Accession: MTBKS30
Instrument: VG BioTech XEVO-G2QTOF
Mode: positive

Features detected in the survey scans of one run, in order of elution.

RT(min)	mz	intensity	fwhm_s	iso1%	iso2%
12.02	706.506	3.2e2	8	49	-
12.02	772.613	3.0e2	7	-	-
12.02	728.584	2.8e2	3	-	-
12.02	493.839	2.3e2	10	-	-
12.02	640.538	2.3e2	4	-	-
12.02	596.499	1.9e2	7	-	-
12.02	809.527	1.3e2	14	-	-
12.02	882.639	1.2e2	5	-	-
12.03	662.480	2.6e2	6	-	-
12.03	882.625	2.5e2	5	-	-
12.03	684.557	2.1e2	5	-	-
12.03	574.436	1.6e2	5	-	-
12.03	290.145	1.5e2	7	-	-
12.03	678.454	1.3e2	4	-	-
12.03	114.090	1.2e2	5	-	-
12.04	153.136	4.3e2	8	-	-
12.04	234.962	4.1e2	18	-	-
12.04	839.561	2.0e2	8	-	-
12.04	425.157	1.9e2	16	-	-
12.05	485.359	4.2e2	6	-	-
12.05	171.148	4.1e2	2	-	-
12.05	207.156	3.8e2	2	-	-
12.05	925.607	3.0e2	3	-	-
12.05	365.176	2.9e2	17	-	-
12.05	882.606	2.4e2	2	-	-
12.05	122.924	2.3e2	7	-	-
12.05	428.998	2.1e2	8	-	-
12.06	112.086	3.8e2	10	-	-
12.06	618.449	3.5e2	6	-	-
12.06	124.082	3.1e2	3	-	-
12.06	969.662	3.0e2	8	-	-
12.06	234.967	3.0e2	4	-	-
12.06	347.183	2.8e2	16	-	-
12.06	124.090	1.8e2	11	-	-
12.06	236.145	1.6e2	10	-	-
12.07	240.158	3.2e2	8	-	-
12.07	429.238	1.9e2	7	-	-
12.07	284.333	1.7e2	5	-	-
12.07	111.019	1.6e2	3	-	-
12.08	365.164	2.7e2	9	-	-
12.08	618.457	2.4e2	7	-	-
12.08	206.883	1.6e2	11	-	-
12.09	226.180	2.5e2	5	-	-
12.09	409.179	2.0e2	2	-	-
12.09	198.150	2.0e2	5	-	-
12.09	189.963	1.6e2	8	-	-
12.09	515.857	1.6e2	5	-	-
12.10	441.330	4.8e2	5	-	-
12.10	347.193	1.6e2	6	-	-
12.11	233.076	2.2e2	7	-	-
12.11	226.175	1.8e2	9	-	-
12.11	375.214	1.6e2	7	-	-
12.11	251.186	1.5e2	14	-	-
12.11	277.106	1.5e2	6	-	-
12.11	338.334	1.4e2	8	-	-
12.12	427.379	4.4e2	3	-	-
12.12	349.183	3.7e2	4	-	-
12.12	254.155	2.9e2	13	-	-
12.12	191.961	1.9e2	10	-	-
12.12	326.382	1.5e2	7	-	-
12.12	187.129	1.5e2	3	-	-
12.12	189.960	1.5e2	17	-	-
12.12	108.904	1.5e2	6	-	-
12.13	363.155	2.7e2	4	-	-
12.13	354.401	2.5e2	10	-	-
12.13	200.163	1.5e2	5	-	-
12.16	235.181	2.1e2	12	-	-
12.16	135.081	1.8e2	11	-	-
12.16	273.109	1.4e2	8	-	-
12.16	721.481	1.2e2	6	-	-
12.17	225.170	2.9e2	11	-	-
12.17	397.162	1.3e2	7	-	-
12.18	815.519	2.9e2	3	-	-
12.18	429.249	1.6e2	6	-	-
12.18	431.005	1.5e2	5	-	-
12.19	427.374	2.0e2	4	-	-
12.20	121.064	1.4e2	13	-	-
12.21	428.999	2.4e2	5	-	-
12.21	136.019	1.6e2	9	-	-
12.21	246.122	1.2e2	6	-	-
12.22	351.191	3.9e2	31	-	-
12.22	153.136	3.4e2	4	-	-
12.22	240.160	3.0e2	7	-	-
12.22	170.098	1.7e2	4	-	-
12.23	765.511	1.9e2	6	-	-
12.23	565.153	1.9e2	2	-	-
12.23	240.153	1.7e2	3	-	-
12.23	391.289	1.7e2	5	-	-
12.24	429.230	1.6e2	5	-	-
12.24	189.961	1.2e2	6	-	-
12.25	338.339	2.9e2	10	-	-
12.25	353.213	2.5e2	8	-	-
12.25	143.124	2.4e2	8	-	-
12.25	897.599	1.7e2	6	-	-
12.25	129.067	1.7e2	8	-	-
12.26	234.964	4.1e2	13	-	-
12.26	525.219	3.7e2	9	-	-
12.26	429.237	2.9e2	6	-	-
12.26	240.156	2.7e2	4	-	-
12.26	413.174	2.1e2	10	-	-
12.26	112.084	2.0e2	7	-	-
12.26	122.923	1.9e2	6	-	-
12.26	321.141	1.6e2	4	-	-
12.26	347.184	1.4e2	6	-	-
12.29	429.007	2.8e2	7	-	-
12.29	541.217	1.4e2	7	-	-
12.30	202.181	2.9e2	12	-	-
12.30	187.128	1.6e2	7	-	-
12.30	279.100	1.6e2	5	-	-
12.30	246.117	1.4e2	6	-	-
12.30	391.049	1.2e2	5	-	-
12.31	383.189	1.5e2	9	-	-
12.33	235.176	1.7e2	13	-	-
12.33	321.129	1.3e2	5	-	-
12.34	337.207	2.4e2	8	-	-
12.34	381.168	2.1e2	18	-	-
12.34	233.076	1.9e2	7	-	-
12.35	351.198	4.3e2	6	-	-
12.35	158.113	1.7e2	7	-	-
12.35	207.155	1.7e2	7	-	-
12.35	633.436	1.7e2	3	-	-
12.35	247.117	1.5e2	6	-	-
12.35	391.282	1.4e2	2	-	-
12.35	149.022	1.9e2	5	-	-
12.35	431.006	1.7e2	7	-	-
12.35	722.513	1.4e2	3	-	-
12.35	391.040	1.2e2	6	-	-
12.35	191.959	1.2e2	17	-	-
12.36	353.208	3.0e2	3	-	-
12.36	170.096	2.0e2	2	-	-
12.36	369.207	1.6e2	10	-	-
12.36	290.150	1.3e2	11	-	-
12.37	124.087	4.0e2	10	-	-
12.37	236.968	2.8e2	5	-	-
12.37	226.180	2.8e2	2	-	-
12.37	422.311	1.6e2	16	-	-
12.38	363.160	3.1e2	3	-	-
12.38	111.022	1.8e2	5	-	-
12.39	189.961	1.8e2	7	-	-
12.39	375.211	1.2e2	7	-	-
12.40	200.161	2.2e2	11	-	-
12.40	353.216	1.4e2	4	-	-
12.40	413.157	1.3e2	8	-	-
12.43	765.516	1.4e2	5	-	-
12.44	335.196	4.4e2	5	-	-
12.44	235.181	2.4e2	10	-	-
12.44	275.126	2.4e2	13	-	-
12.44	565.147	1.5e2	8	-	-
12.44	707.118	1.2e2	4	-	-
12.44	184.987	1.2e2	12	-	-
12.45	354.410	4.7e2	11	-	-
12.45	242.289	2.8e2	3	-	-
12.45	231.101	2.5e2	5	-	-
12.45	83.061	1.2e2	16	-	-
12.46	365.160	2.9e2	7	-	-
12.46	353.201	2.8e2	3	-	-
12.46	347.187	1.5e2	7	-	-
12.46	246.113	1.2e2	4	-	-
12.48	569.364	2.5e2	6	57	-
12.48	352.196	1.6e2	4	-	-
12.48	275.989	1.3e2	9	-	-
12.49	399.187	1.9e2	8	-	-
12.49	538.178	1.9e2	6	-	-
12.49	355.412	1.4e2	7	-	-
12.49	86.078	1.2e2	4	-	-
12.49	273.168	1.8e2	17	-	-
12.50	233.077	2.6e2	4	-	-
12.50	129.064	1.8e2	14	-	-
12.50	537.166	1.4e2	6	-	-
12.50	560.111	1.3e2	4	-	-
12.50	561.085	1.3e2	4	-	-
12.51	124.086	3.8e2	2	-	-
12.51	236.141	2.9e2	13	-	-
12.51	525.237	2.1e2	3	-	-
12.51	279.231	1.4e2	9	-	-
12.51	413.169	1.4e2	9	-	-
12.52	428.999	4.0e2	14	-	-
12.52	731.145	1.2e2	13	-	-
12.54	354.406	3.1e2	4	-	-
12.54	279.098	2.2e2	4	-	-
12.54	365.180	2.0e2	7	-	-
12.54	242.279	1.9e2	4	-	-
12.54	202.176	1.9e2	10	-	-
12.54	363.163	1.9e2	5	-	-
12.54	331.153	1.7e2	9	-	-
12.54	207.164	1.4e2	11	-	-
12.54	246.119	1.2e2	12	-	-
12.57	254.153	3.8e2	15	-	-
12.57	198.148	2.0e2	4	-	-
12.57	337.205	1.3e2	7	-	-
12.58	236.965	4.2e2	3	-	-
12.58	182.191	2.5e2	19	-	-
12.59	226.180	3.5e2	8	-	-
12.59	409.167	1.8e2	6	-	-
12.60	143.126	1.9e2	8	-	-
12.60	381.163	1.8e2	14	-	-
12.60	103.956	1.4e2	12	-	-
12.60	277.112	1.3e2	2	-	-
12.61	429.234	2.6e2	4	-	-
12.61	235.180	2.3e2	11	-	-
